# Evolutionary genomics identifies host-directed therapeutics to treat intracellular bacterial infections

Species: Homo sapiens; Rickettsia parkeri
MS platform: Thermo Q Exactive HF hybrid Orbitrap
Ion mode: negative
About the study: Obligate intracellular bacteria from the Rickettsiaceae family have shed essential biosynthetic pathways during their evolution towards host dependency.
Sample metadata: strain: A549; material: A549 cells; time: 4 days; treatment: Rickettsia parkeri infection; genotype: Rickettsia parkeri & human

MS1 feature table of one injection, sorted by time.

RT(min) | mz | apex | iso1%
9.52 | 670.058 | 1.7e5 | -
9.52 | 335.875 | 9.6e4 | -
9.52 | 552.953 | 9.1e4 | -
9.53 | 338.989 | 1.2e6 | 8
9.53 | 436.966 | 4.4e5 | -
9.53 | 138.860 | 2.0e5 | -
9.53 | 534.942 | 1.7e5 | -
9.54 | 380.939 | 2.4e5 | -
9.54 | 427.003 | 1.1e5 | -
9.55 | 403.556 | 1.3e5 | 46
9.55 | 322.044 | 7.6e5 | 9
9.55 | 420.022 | 1.7e5 | -
9.56 | 547.084 | 7.9e5 | 15
9.56 | 468.992 | 6.1e5 | 11
9.56 | 274.104 | 6.1e5 | 14
9.56 | 272.054 | 5.4e5 | -
9.56 | 533.068 | 3.1e5 | -
9.56 | 90.988 | 2.7e5 | -
9.56 | 68.260 | 2.3e5 | -
9.56 | 211.083 | 2.1e5 | -
9.56 | 190.972 | 2.1e5 | -
9.56 | 68.261 | 1.7e5 | -
9.56 | 372.081 | 1.7e5 | -
9.56 | 566.969 | 1.6e5 | -
9.56 | 341.025 | 1.3e5 | -
9.56 | 441.020 | 1.3e5 | -
9.56 | 145.098 | 1.3e5 | -
9.56 | 445.151 | 1.3e5 | -
9.56 | 170.991 | 1.2e5 | -
9.56 | 372.963 | 1.1e5 | -
9.56 | 291.029 | 1.0e5 | -
9.56 | 645.061 | 9.2e4 | -
9.56 | 620.889 | 9.1e4 | -
9.57 | 318.094 | 1.1e5 | -
9.57 | 413.966 | 9.3e4 | -
9.58 | 784.151 | 8.7e5 | 36
9.58 | 334.126 | 1.1e5 | -
9.59 | 370.979 | 3.1e5 | 9
9.59 | 132.946 | 1.3e5 | -
9.59 | 116.928 | 1.0e5 | -
